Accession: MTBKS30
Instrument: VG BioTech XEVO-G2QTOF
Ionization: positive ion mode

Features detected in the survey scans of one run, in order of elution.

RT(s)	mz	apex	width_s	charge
4	156.966	4.2e2	0	-
6	128.951	8.2e2	1	-
8	182.988	5.5e2	1	-
8	163.940	4.4e2	6	-
8	135.947	7.5e2	1	-
9	142.960	3.4e2	2	-
9	184.985	3.4e2	3	-
10	163.940	4.5e2	2	-
10	159.965	4.3e2	2	-
11	159.970	4.2e2	1	-
12	139.963	3.8e2	1	-
12	159.963	4.5e2	1	-
13	145.929	3.5e2	2	-
14	184.983	3.4e2	1	-
14	159.969	5.0e2	2	-
15	128.947	5.2e2	1	-
15	143.959	4.0e2	7	-
15	159.965	4.2e2	2	-
16	118.942	4.5e2	4	-
16	159.969	5.9e2	1	-
16	163.939	5.7e2	5	-
17	143.958	3.9e2	1	-
17	159.964	4.1e2	1	-
18	163.938	4.0e2	0	-
18	182.983	6.0e2	1	-
18	158.003	5.7e2	4	-
19	184.985	3.5e2	2	-
21	182.988	6.0e2	1	-
22	163.940	5.5e2	4	1
22	159.969	3.8e2	2	-
22	143.958	4.3e2	2	-
24	142.961	3.4e2	1	-
25	159.970	3.5e2	2	-
25	143.960	4.0e2	2	-
25	158.000	4.4e2	1	-
26	159.967	5.0e2	1	-
27	143.958	4.1e2	4	-
28	182.984	7.3e2	8	-
28	118.943	4.4e2	1	-
29	184.986	3.9e2	2	-
29	130.007	4.0e2	2	-
30	186.958	9.3e2	1	-
31	182.985	7.0e2	5	-
31	184.985	4.1e2	1	-
31	143.959	4.6e2	6	-
34	107.951	3.5e2	1	-
34	158.003	5.4e2	5	-
35	159.965	5.5e2	3	-
35	117.935	3.8e2	1	-
36	159.969	4.5e2	2	-
36	184.987	3.6e2	3	-
36	143.960	3.7e2	1	-
39	159.968	4.5e2	1	-
39	113.959	4.1e2	1	-
39	163.941	4.4e2	2	-
39	159.966	4.8e2	2	-
40	143.958	3.6e2	4	-
40	135.945	8.2e2	4	-
40	163.939	4.8e2	8	-
42	105.005	4.1e2	1	-
42	86.994	3.4e2	1	-
42	184.957	3.8e2	0	-
43	410.936	4.3e2	1	-
43	582.887	4.2e2	0	-
43	297.946	4.0e2	1	-
43	611.879	3.6e2	1	-
43	526.899	6.8e2	1	-
43	314.951	8.1e2	1	-
43	243.999	6.4e2	0	-
44	255.941	4.2e2	1	-
44	158.959	3.4e2	1	-
44	271.949	5.4e2	1	-
44	272.945	3.9e2	2	-
44	227.985	8.8e2	3	-
44	356.935	5.3e2	2	-
44	413.878	4.2e2	1	-
44	611.905	4.1e2	1	-
44	497.900	4.0e2	1	-
44	94.546	3.8e2	3	-
44	644.888	3.7e2	1	1
44	160.992	3.6e2	3	-
44	525.904	9.3e2	2	-
44	82.014	8.3e2	4	-
44	413.866	6.5e2	1	-
44	266.018	4.1e2	1	-
44	585.896	4.1e2	4	-
44	140.962	3.4e2	4	-
44	755.856	3.4e2	1	-
44	297.941	4.5e2	1	-
44	414.875	4.4e2	1	-
44	82.537	7.9e2	3	-
44	267.013	3.3e2	3	-
44	583.895	8.3e2	2	-
44	87.994	7.4e2	4	-
44	228.968	5.1e2	2	-
44	644.870	4.9e2	1	-
44	840.843	4.0e2	1	-
44	697.872	3.9e2	1	-
44	386.925	9.7e2	3	-
44	314.955	9.0e2	3	-
